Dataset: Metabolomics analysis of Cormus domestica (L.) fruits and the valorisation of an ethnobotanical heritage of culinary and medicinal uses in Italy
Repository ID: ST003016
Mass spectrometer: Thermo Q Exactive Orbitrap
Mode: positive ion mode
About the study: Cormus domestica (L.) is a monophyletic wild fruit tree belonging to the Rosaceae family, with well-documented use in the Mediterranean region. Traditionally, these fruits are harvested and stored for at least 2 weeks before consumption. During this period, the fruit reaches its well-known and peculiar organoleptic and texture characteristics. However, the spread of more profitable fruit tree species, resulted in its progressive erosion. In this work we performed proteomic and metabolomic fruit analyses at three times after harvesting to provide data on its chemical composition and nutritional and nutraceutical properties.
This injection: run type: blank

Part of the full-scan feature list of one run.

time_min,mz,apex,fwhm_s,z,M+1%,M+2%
12.09,180.909,3.5e5,2,-,-,-
12.09,187.057,3.5e5,3,-,-,-
12.09,193.131,3.3e5,3,-,-,-
12.09,376.855,2.9e5,4,-,-,-
12.10,452.858,3.5e5,3,-,-,-
12.10,262.992,3.5e5,3,-,-,-
12.10,164.946,3.0e5,3,-,-,-
12.10,929.825,3.7e5,2,-,-,-
12.10,361.234,3.6e5,5,-,-,-
12.10,133.972,3.2e5,5,-,-,-
12.10,314.931,3.1e5,3,-,-,-
12.10,334.914,3.1e5,5,-,-,-
12.10,271.151,2.8e5,2,-,-,-
12.11,157.002,3.0e5,3,-,-,-
12.11,585.557,4.1e5,8,-,-,-
12.11,196.014,4.1e5,8,-,-,-
12.11,162.950,4.0e5,17,-,-,-
12.11,123.091,3.4e5,2,-,-,-
12.11,289.177,2.9e5,3,-,-,-
12.12,211.130,3.8e5,9,-,-,-
12.12,120.019,3.6e5,22,-,-,-
12.12,187.094,3.5e5,4,-,-,-
12.12,187.133,3.3e5,5,-,-,-
12.12,116.070,3.0e5,12,-,-,-
12.12,243.287,2.8e5,2,-,-,-
12.12,173.035,2.8e5,6,-,-,-
12.12,211.144,3.5e5,10,-,-,-
12.13,349.234,3.5e5,5,-,-,-
12.13,104.070,2.7e5,2,-,-,-
12.13,141.091,3.5e5,16,-,-,-
12.13,367.245,3.4e5,4,-,-,-
12.13,311.182,3.4e5,5,-,-,-
12.14,477.427,5.9e5,2,-,-,-
12.14,388.342,3.8e5,6,-,-,-
12.14,128.068,3.8e5,9,-,-,-
12.14,204.141,3.4e5,1,-,-,-
12.14,125.107,3.1e5,4,-,-,-
12.14,476.906,3.0e5,5,-,-,-
12.14,137.057,2.9e5,5,-,-,-
12.14,205.086,4.6e5,15,-,-,-
12.14,210.905,3.4e5,4,-,-,-
12.14,304.933,3.1e5,4,-,-,-
12.14,129.066,3.1e5,2,-,-,-
12.15,149.023,1.6e6,5,-,-,-
12.15,659.521,6.1e5,3,-,-,-
12.15,372.319,3.7e5,7,-,-,-
12.15,437.345,3.1e5,2,-,-,-
12.15,135.992,3.0e5,5,-,-,-
12.15,110.060,2.8e5,2,-,-,-
12.15,187.057,3.4e5,3,-,-,-
12.16,132.102,3.7e5,61,-,-,-
12.16,381.261,3.2e5,6,-,-,-
12.16,905.756,2.9e5,2,-,-,-
12.16,372.881,2.8e5,4,-,-,-
12.18,239.089,5.4e5,61,-,-,-
12.18,555.510,4.8e5,6,-,-,-
12.18,787.677,3.6e5,7,-,-,-
12.18,146.081,3.0e5,6,-,-,-
12.18,101.003,2.9e5,2,-,-,-
12.18,141.958,1.0e6,9,-,-,-
12.18,442.300,4.2e5,10,-,-,-
12.18,162.958,3.5e5,12,-,-,-
12.18,173.036,3.3e5,8,-,-,-
12.18,201.148,2.9e5,5,-,-,-
12.19,227.969,3.5e5,4,-,-,-
12.19,123.050,2.7e5,2,-,-,-
12.19,161.986,3.6e5,3,-,-,-
12.19,125.096,3.6e5,9,-,-,-
12.19,104.107,3.4e5,4,-,-,-
12.19,281.136,3.3e5,7,-,-,-
12.19,262.992,3.2e5,3,-,-,-
12.19,100.958,3.0e5,6,-,-,-
12.20,611.573,9.6e5,12,1,45,-
12.20,138.989,3.8e5,23,-,-,-
12.20,187.094,3.4e5,12,-,-,-
12.20,158.096,3.8e5,10,-,-,-
12.20,214.917,3.5e5,7,-,-,-
12.20,178.984,3.0e5,3,-,-,-
12.21,133.040,4.7e5,3,-,-,-
12.21,420.884,4.2e5,19,-,-,-
12.21,136.000,3.9e5,22,-,-,-
12.21,194.980,3.6e5,12,-,-,-
12.21,230.966,3.4e5,4,-,-,-
12.21,153.070,3.3e5,6,-,-,-
12.21,173.036,3.2e5,9,-,-,-
12.21,180.909,3.1e5,5,-,-,-
12.21,517.370,3.0e5,3,-,-,-
12.21,349.235,3.0e5,3,-,-,-
12.21,758.221,7.2e5,2,1,62,-
12.21,150.008,4.5e5,88,-,-,-
12.21,225.146,3.5e5,15,-,-,-
12.21,381.297,3.5e5,12,-,-,-
12.21,100.075,3.3e5,15,-,-,-
12.22,116.981,7.0e5,9,-,-,-
12.22,155.154,4.2e5,49,-,-,-
12.22,571.433,4.0e5,2,-,-,-
12.22,255.149,3.8e5,2,-,-,-
12.22,84.081,4.0e5,7,-,-,-
12.22,204.141,3.2e5,3,-,-,-
12.22,287.132,3.0e5,2,-,-,-
12.23,101.060,5.3e5,33,-,-,-
12.23,193.995,3.6e5,2,-,-,-
12.23,837.693,3.6e5,5,-,-,-
12.23,269.172,2.8e5,4,-,-,-
12.23,143.106,3.1e5,2,-,-,-
12.23,136.969,2.9e5,2,-,-,-
12.23,307.224,2.8e5,3,-,-,-
12.24,569.453,9.1e5,3,1,47,-
12.24,381.261,3.7e5,6,-,-,-
12.24,314.931,3.7e5,3,-,-,-
12.24,162.950,3.6e5,6,-,-,-
12.25,203.052,6.0e5,122,-,-,-
12.25,228.955,3.9e5,29,-,-,-
12.25,152.008,3.0e5,6,-,-,-
12.25,252.960,2.8e5,3,-,-,-
12.25,167.067,4.4e5,72,-,-,-
12.25,240.902,3.4e5,3,-,-,-
12.25,135.992,3.0e5,2,-,-,-
12.26,241.104,4.3e5,4,-,-,-
12.26,302.859,3.4e5,3,-,-,-
12.27,237.109,1.2e6,127,-,-,-
12.27,702.863,7.6e5,86,-,-,-
12.27,442.845,3.3e5,3,-,-,-
12.27,178.984,3.3e5,3,-,-,-
12.27,832.820,3.2e5,2,-,-,-
12.27,690.828,3.2e5,3,-,-,-
12.27,149.018,8.1e5,21,-,-,-
12.27,211.130,3.7e5,12,-,-,-
12.28,172.094,3.4e5,11,-,-,-
12.28,140.996,4.6e5,19,-,-,-
12.28,298.200,4.6e5,104,-,-,-
12.28,179.104,3.8e5,7,-,-,-
12.28,367.245,3.7e5,3,-,-,-
12.29,283.151,3.6e5,5,-,-,-
12.29,269.172,3.5e5,2,-,-,-
12.29,241.068,3.1e5,6,-,-,-
12.29,251.125,5.3e5,118,-,-,-
12.29,228.232,4.8e5,32,-,-,-
12.29,167.067,3.6e5,2,-,-,-
12.29,237.074,3.0e5,11,-,-,-
12.30,213.109,6.7e5,94,-,-,-
12.30,253.104,4.5e5,117,-,-,-
12.30,321.240,3.5e5,18,-,-,-
12.30,379.245,3.5e5,5,-,-,-
12.31,387.056,8.5e5,102,-,-,-
12.31,120.959,3.8e5,3,-,-,-
12.31,523.600,3.2e5,3,-,-,-
12.31,180.909,3.2e5,11,-,-,-
12.31,338.166,3.1e5,3,-,-,-
12.31,193.008,2.8e5,3,-,-,-
12.31,265.179,4.9e5,115,-,-,-
12.32,259.094,5.1e5,115,-,-,-
12.32,351.250,4.4e5,29,-,-,-
12.32,832.819,3.5e5,2,-,-,-
12.32,214.917,3.4e5,5,-,-,-
12.32,249.109,3.2e5,9,-,-,-
12.32,575.412,3.1e5,4,-,-,-
12.32,495.380,7.7e5,3,-,-,-
12.32,269.136,5.8e5,116,-,-,-
12.32,337.271,3.7e5,11,-,-,-
12.32,129.066,3.6e5,9,-,-,-
12.32,337.198,3.4e5,6,-,-,-
12.32,101.003,3.4e5,9,-,-,-
12.32,72.081,3.1e5,4,-,-,-
12.33,273.167,5.3e5,46,-,-,-
12.33,361.234,3.8e5,29,-,-,-
12.33,158.087,3.4e5,12,-,-,-
12.33,243.287,3.1e5,3,-,-,-
12.33,227.969,3.8e5,6,-,-,-
12.33,311.182,3.5e5,9,-,-,-
12.33,107.967,3.2e5,10,-,-,-
12.34,149.023,1.4e6,2,-,-,-
12.34,173.036,3.7e5,6,-,-,-
12.34,120.056,3.2e5,6,-,-,-
12.34,252.960,3.5e5,3,-,-,-
12.34,287.132,3.4e5,2,-,-,-
12.34,149.972,3.4e5,4,-,-,-
12.34,157.002,3.3e5,5,-,-,-
12.34,136.969,3.0e5,5,-,-,-
12.34,110.060,2.9e5,3,-,-,-
12.35,144.138,3.8e5,17,-,-,-
12.35,369.297,3.6e5,14,-,-,-
12.35,202.180,3.8e5,20,-,-,-
12.35,162.030,2.9e5,4,-,-,-
12.36,149.023,1.5e6,2,-,-,-
12.36,199.094,7.8e5,106,-,-,-
12.36,267.156,4.8e5,111,-,-,-
12.36,269.172,4.6e5,11,-,-,-
12.36,225.146,3.2e5,2,-,-,-
12.36,206.987,3.1e5,2,-,-,-
12.36,178.984,2.8e5,5,-,-,-
12.37,167.067,4.7e5,13,-,-,-
12.37,116.070,3.9e5,3,-,-,-
12.37,314.931,3.7e5,13,-,-,-
12.37,257.136,3.5e5,3,-,-,-
12.37,211.144,3.3e5,6,-,-,-
12.37,261.131,1.2e6,144,-,-,-
12.37,165.088,4.1e5,11,-,-,-
12.37,367.245,3.4e5,3,-,-,-
12.37,393.209,3.3e5,3,-,-,-
12.38,164.946,3.8e5,14,-,-,-
12.38,381.261,3.5e5,5,-,-,-
12.38,289.177,3.6e5,3,-,-,-
12.38,173.036,3.5e5,4,-,-,-
12.38,136.969,3.3e5,8,-,-,-
12.38,284.910,3.3e5,12,-,-,-
12.38,87.083,3.0e5,3,-,-,-
12.39,143.068,2.9e5,5,-,-,-
12.39,193.008,2.8e5,2,-,-,-
12.39,204.969,3.2e5,8,-,-,-
12.40,331.216,4.6e5,25,-,-,-
12.40,832.820,3.6e5,3,-,-,-
12.40,187.094,3.5e5,1,-,-,-
12.40,349.234,3.3e5,9,-,-,-
12.40,185.078,5.1e5,101,-,-,-
12.41,283.151,3.5e5,7,-,-,-
12.41,133.972,3.4e5,3,-,-,-
12.41,240.902,3.4e5,2,-,-,-
12.41,186.118,5.0e5,88,-,-,-
12.41,133.039,4.6e5,7,-,-,-
12.41,187.057,4.3e5,27,-,-,-
12.42,255.156,1.8e6,122,-,-,-
12.42,191.031,5.3e5,103,-,-,-
12.42,129.959,3.8e5,12,-,-,-
12.42,155.107,3.7e5,3,-,-,-
12.42,149.972,3.5e5,3,-,-,-
12.42,241.104,3.4e5,8,-,-,-
12.42,363.929,2.8e5,3,-,-,-
12.42,227.954,1.1e6,107,-,-,-
12.42,255.120,5.4e5,117,-,-,-
12.42,622.841,3.7e5,17,-,-,-
12.42,228.955,3.5e5,3,-,-,-
12.42,271.151,3.3e5,3,-,-,-
12.43,223.094,6.5e5,61,-,-,-
12.43,473.344,5.3e5,75,-,-,-
12.43,639.495,4.7e5,5,-,-,-
12.43,289.925,4.2e5,91,-,-,-
12.43,196.014,4.0e5,21,-,-,-
12.43,144.138,3.9e5,28,-,-,-
12.43,269.247,3.4e5,2,-,-,-
12.43,367.245,3.4e5,3,-,-,-
12.43,575.411,3.3e5,3,-,-,-
12.43,372.881,3.2e5,2,-,-,-
12.43,157.002,3.2e5,3,-,-,-
12.43,376.855,3.2e5,6,-,-,-
12.43,385.292,4.2e5,50,-,-,-
12.43,142.084,4.0e5,45,-,-,-
12.43,372.319,3.9e5,6,-,-,-
12.43,262.992,3.8e5,9,-,-,-
12.43,494.565,3.7e5,13,-,-,-
12.43,255.149,3.6e5,13,-,-,-
12.43,293.208,3.3e5,3,-,-,-
12.43,362.241,3.0e5,3,-,-,-
12.44,284.295,5.6e5,27,-,-,-
12.44,297.240,4.4e5,25,-,-,-
12.44,104.070,4.1e5,5,-,-,-
12.44,132.102,4.1e5,32,-,-,-
12.44,84.081,4.0e5,5,-,-,-
12.44,141.091,3.9e5,9,-,-,-
12.44,100.958,3.5e5,10,-,-,-
12.44,185.031,3.3e5,3,-,-,-
12.44,172.133,3.2e5,4,-,-,-
12.44,207.001,4.1e5,28,-,-,-
12.45,204.957,1.7e6,114,-,-,-
12.45,155.031,4.5e5,3,-,-,-
12.45,267.120,5.0e5,75,-,-,-
12.45,153.052,5.0e5,101,-,-,-
12.45,442.845,3.6e5,4,-,-,-
12.45,211.144,3.3e5,3,-,-,-
12.46,103.131,1.5e6,122,-,-,-
12.46,75.100,1.3e6,124,-,-,-
12.46,183.062,8.9e5,106,-,-,-
12.46,198.127,5.4e5,102,-,-,-
12.46,214.917,3.7e5,10,-,-,-
12.46,571.387,3.4e5,5,-,-,-
12.47,225.109,1.8e6,125,-,-,-
12.47,141.958,9.2e5,20,-,-,-
12.47,108.081,8.3e5,130,-,-,-
12.47,90.091,4.1e5,26,-,-,-
12.47,173.036,4.0e5,6,-,-,-
12.47,838.837,4.0e5,21,-,-,-
12.47,172.094,3.4e5,7,-,-,-
12.47,575.412,2.8e5,2,-,-,-
12.47,241.104,3.7e5,3,-,-,-
12.48,118.086,4.4e5,51,-,-,-
12.48,173.022,3.4e5,2,-,-,-
12.48,211.130,3.1e5,2,-,-,-
12.48,162.991,1.3e6,32,-,-,-
12.48,215.125,7.7e5,122,-,-,-
12.48,100.112,5.9e5,118,-,-,-
12.48,384.871,4.5e5,48,-,-,-
12.48,413.301,3.5e5,8,-,-,-
12.48,158.087,3.4e5,6,-,-,-
12.49,125.096,3.9e5,21,-,-,-
12.49,440.869,2.9e5,3,-,-,-
12.49,180.909,2.8e5,2,-,-,-
12.49,166.064,6.5e5,50,-,-,-
12.49,202.180,4.4e5,20,-,-,-
12.49,333.048,3.4e5,5,-,-,-
12.50,272.944,1.2e6,121,-,-,-
12.50,341.157,9.1e5,129,-,-,-
12.50,229.141,7.8e5,120,-,-,-
12.50,178.975,4.0e5,10,-,-,-
12.50,84.081,3.9e5,3,-,-,-
12.50,321.240,3.7e5,5,-,-,-
12.50,227.969,3.6e5,2,-,-,-
12.50,327.177,9.0e5,62,-,-,-
12.50,801.685,5.7e5,12,-,-,-
12.50,83.010,5.5e5,58,-,-,-
12.50,82.945,5.0e5,98,-,-,-
12.50,281.136,3.9e5,3,-,-,-
12.50,157.002,3.5e5,3,-,-,-
12.50,139.036,3.1e5,2,-,-,-
12.50,262.916,2.8e5,3,-,-,-
12.51,838.837,4.7e5,2,-,-,-
12.51,331.216,3.9e5,29,-,-,-
12.51,302.859,3.4e5,3,-,-,-
12.51,185.031,3.1e5,3,-,-,-
12.51,137.057,2.8e5,4,-,-,-
12.51,278.893,5.2e5,64,-,-,-
12.51,167.067,4.0e5,3,-,-,-
12.51,284.910,4.0e5,6,-,-,-
12.51,255.149,3.9e5,4,-,-,-
12.51,74.097,3.8e5,3,-,-,-
12.51,376.855,3.6e5,3,-,-,-
12.51,121.983,3.5e5,8,-,-,-
12.51,230.966,3.3e5,3,-,-,-
12.51,240.902,3.1e5,5,-,-,-
12.52,262.992,3.1e5,4,-,-,-
12.52,178.984,2.9e5,2,-,-,-
12.52,125.107,2.9e5,3,-,-,-
12.52,194.980,4.2e5,15,-,-,-
12.53,560.871,1.3e6,96,-,-,-
12.53,815.652,4.9e5,9,-,-,-
12.53,239.125,1.6e6,117,-,-,-
12.53,149.006,1.2e6,34,-,-,-
12.53,237.146,1.0e6,129,-,-,-
12.53,133.972,4.0e5,15,-,-,-
12.53,164.946,4.0e5,9,-,-,-
12.54,554.462,5.3e5,3,-,-,-
12.54,140.996,4.1e5,14,-,-,-
12.54,242.284,1.9e6,111,-,-,-
12.54,241.141,1.3e6,122,-,-,-
12.54,276.229,8.3e5,4,-,-,-
12.54,332.003,5.7e5,91,-,-,-
12.54,155.154,4.4e5,33,-,-,-
12.54,155.031,3.6e5,6,-,-,-
12.54,150.969,3.3e5,3,-,-,-
12.54,501.375,3.1e5,4,-,-,-
12.55,80.948,1.3e6,116,-,-,-
12.55,180.135,1.2e6,116,-,-,-
12.55,128.143,9.0e5,131,-,-,-
12.55,149.018,7.5e5,6,-,-,-
12.55,136.073,7.3e5,115,-,-,-
12.55,169.083,6.1e5,65,-,-,-
12.55,297.240,3.9e5,26,-,-,-
12.55,211.144,3.8e5,4,-,-,-
12.55,283.151,3.6e5,6,-,-,-
12.55,381.261,3.5e5,11,-,-,-
12.55,195.087,3.2e5,4,-,-,-
12.55,289.177,3.2e5,2,-,-,-
12.55,365.105,3.0e5,2,-,-,-
12.55,211.094,1.1e6,121,-,-,-
12.55,202.946,7.4e5,68,-,-,-
12.55,157.047,5.9e5,62,-,-,-
12.55,225.145,3.9e5,11,-,-,-
12.55,72.081,2.9e5,3,-,-,-
12.56,255.231,4.2e5,34,-,-,-
12.56,295.151,3.8e5,23,-,-,-
12.56,230.966,3.5e5,2,-,-,-
12.56,338.166,3.1e5,6,-,-,-
12.57,159.016,4.8e5,72,-,-,-
12.57,123.091,3.4e5,19,-,-,-
12.57,424.896,2.6e6,99,-,-,-
12.57,267.120,4.2e5,26,-,-,-
12.57,211.130,3.7e5,6,-,-,-
12.57,196.014,3.2e5,3,-,-,-
12.57,237.074,2.7e5,4,-,-,-
12.58,213.146,1.9e6,129,-,-,-
12.58,183.099,5.4e5,64,-,-,-
12.58,201.073,4.8e5,114,-,-,-
12.58,120.019,4.2e5,20,-,-,-
12.58,187.094,3.8e5,14,-,-,-
12.58,566.888,1.4e6,95,-,-,-
12.58,245.114,8.9e5,64,-,-,-
12.58,283.263,4.5e5,22,-,-,-
12.59,492.884,1.6e6,98,-,-,-
12.59,340.931,5.9e5,117,-,-,-
12.59,302.860,3.4e5,7,-,-,-
12.59,281.172,7.2e5,121,-,-,-
12.59,179.104,4.0e5,3,-,-,-
12.59,100.075,3.7e5,12,-,-,-
12.60,228.232,4.0e5,12,-,-,-
12.60,138.055,3.3e5,3,-,-,-
12.60,121.053,3.3e5,2,-,-,-
12.60,303.897,5.8e5,96,-,-,-
12.60,193.083,5.7e5,57,-,-,-
12.60,770.850,5.3e5,77,-,-,-
12.61,210.905,4.5e5,35,-,-,-
12.61,297.167,4.2e5,57,-,-,-
